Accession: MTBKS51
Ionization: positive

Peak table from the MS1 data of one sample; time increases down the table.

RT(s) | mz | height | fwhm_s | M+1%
889 | 530.472 | 5.1e1 | 4 | -
889 | 544.476 | 3.2e1 | 6 | -
889 | 140.998 | 8.1e1 | 13 | -
889 | 578.559 | 4.0e1 | 8 | -
889 | 142.994 | 4.0e1 | 27 | -
889 | 443.340 | 3.7e1 | 4 | -
889 | 616.481 | 3.4e1 | 6 | -
889 | 271.290 | 3.3e1 | 3 | -
889 | 153.955 | 3.1e1 | 12 | -
890 | 440.366 | 9.3e1 | 5 | -
890 | 498.408 | 6.7e1 | 11 | -
890 | 379.313 | 3.9e1 | 4 | -
890 | 485.382 | 3.5e1 | 5 | -
890 | 543.453 | 3.4e1 | 7 | -
890 | 790.588 | 3.3e1 | 6 | -
890 | 426.408 | 3.3e1 | 10 | -
890 | 455.447 | 3.2e1 | 8 | -
890 | 618.594 | 3.2e1 | 7 | -
890 | 439.407 | 3.1e1 | 5 | -
891 | 572.460 | 6.8e1 | 4 | -
891 | 615.500 | 4.6e1 | 3 | -
891 | 496.489 | 4.4e1 | 4 | -
891 | 571.468 | 4.3e1 | 10 | -
891 | 594.609 | 3.9e1 | 8 | -
891 | 505.454 | 3.4e1 | 5 | -
891 | 790.609 | 3.1e1 | 5 | -
891 | 620.619 | 3.1e1 | 11 | -
891 | 467.358 | 3.1e1 | 6 | -
891 | 438.391 | 9.0e1 | 6 | -
891 | 447.368 | 3.2e1 | 8 | -
892 | 578.574 | 4.6e1 | 5 | 43
892 | 584.477 | 5.1e1 | 6 | -
892 | 465.419 | 4.3e1 | 9 | -
892 | 503.437 | 3.7e1 | 5 | -
892 | 562.544 | 3.2e1 | 4 | -
893 | 174.961 | 4.3e1 | 9 | -
893 | 628.518 | 4.1e1 | 4 | -
893 | 391.289 | 3.4e1 | 11 | -
893 | 658.513 | 8.2e1 | 5 | -
893 | 454.445 | 6.0e1 | 14 | -
893 | 423.349 | 5.2e1 | 12 | -
893 | 113.969 | 4.3e1 | 6 | -
893 | 703.545 | 3.4e1 | 4 | -
894 | 528.423 | 9.0e1 | 17 | -
894 | 476.426 | 6.2e1 | 14 | -
894 | 522.501 | 5.8e1 | 5 | -
894 | 536.519 | 5.3e1 | 8 | -
894 | 480.458 | 9.5e1 | 18 | -
894 | 492.459 | 8.5e1 | 12 | -
894 | 396.347 | 6.4e1 | 5 | -
894 | 443.336 | 3.7e1 | 4 | -
894 | 500.423 | 3.4e1 | 5 | -
894 | 474.406 | 3.4e1 | 4 | -
894 | 551.542 | 3.0e1 | 6 | -
895 | 526.442 | 8.3e1 | 3 | 56
895 | 512.416 | 5.7e1 | 9 | -
895 | 530.465 | 5.6e1 | 7 | -
895 | 550.538 | 4.6e1 | 4 | -
895 | 546.503 | 4.6e1 | 5 | -
895 | 468.388 | 4.4e1 | 7 | -
895 | 479.434 | 4.3e1 | 6 | -
895 | 716.555 | 3.2e1 | 8 | -
896 | 453.417 | 4.5e1 | 9 | -
896 | 422.376 | 3.7e1 | 5 | -
896 | 448.389 | 3.7e1 | 11 | -
896 | 113.965 | 3.7e1 | 4 | -
897 | 468.457 | 7.6e1 | 6 | -
897 | 142.995 | 5.0e1 | 4 | -
897 | 477.428 | 3.9e1 | 8 | -
897 | 790.603 | 3.7e1 | 8 | -
897 | 498.404 | 7.3e1 | 3 | -
897 | 578.565 | 4.8e1 | 7 | -
897 | 394.349 | 4.5e1 | 24 | -
897 | 442.441 | 3.8e1 | 10 | -
897 | 588.541 | 3.1e1 | 5 | -
897 | 511.509 | 2.9e1 | 5 | -
898 | 566.561 | 4.9e1 | 4 | -
898 | 618.594 | 4.1e1 | 4 | -
898 | 532.484 | 5.9e1 | 8 | -
898 | 552.555 | 4.9e1 | 10 | -
898 | 615.500 | 4.7e1 | 6 | -
898 | 488.418 | 4.2e1 | 4 | -
899 | 454.444 | 8.3e1 | 6 | -
899 | 542.444 | 6.9e1 | 19 | -
899 | 602.558 | 4.7e1 | 6 | -
899 | 594.600 | 4.2e1 | 8 | -
899 | 380.336 | 4.1e1 | 3 | -
899 | 489.426 | 4.1e1 | 7 | -
899 | 514.443 | 3.9e1 | 9 | -
899 | 636.639 | 3.4e1 | 11 | -
899 | 463.413 | 3.3e1 | 6 | -
899 | 466.433 | 1.0e2 | 4 | -
899 | 410.359 | 8.4e1 | 10 | -
899 | 520.493 | 6.7e1 | 9 | -
899 | 616.478 | 4.7e1 | 7 | -
899 | 286.907 | 4.2e1 | 6 | -
899 | 437.387 | 3.9e1 | 4 | -
899 | 313.909 | 3.9e1 | 9 | -
899 | 411.362 | 3.9e1 | 11 | -
899 | 459.349 | 3.8e1 | 4 | -
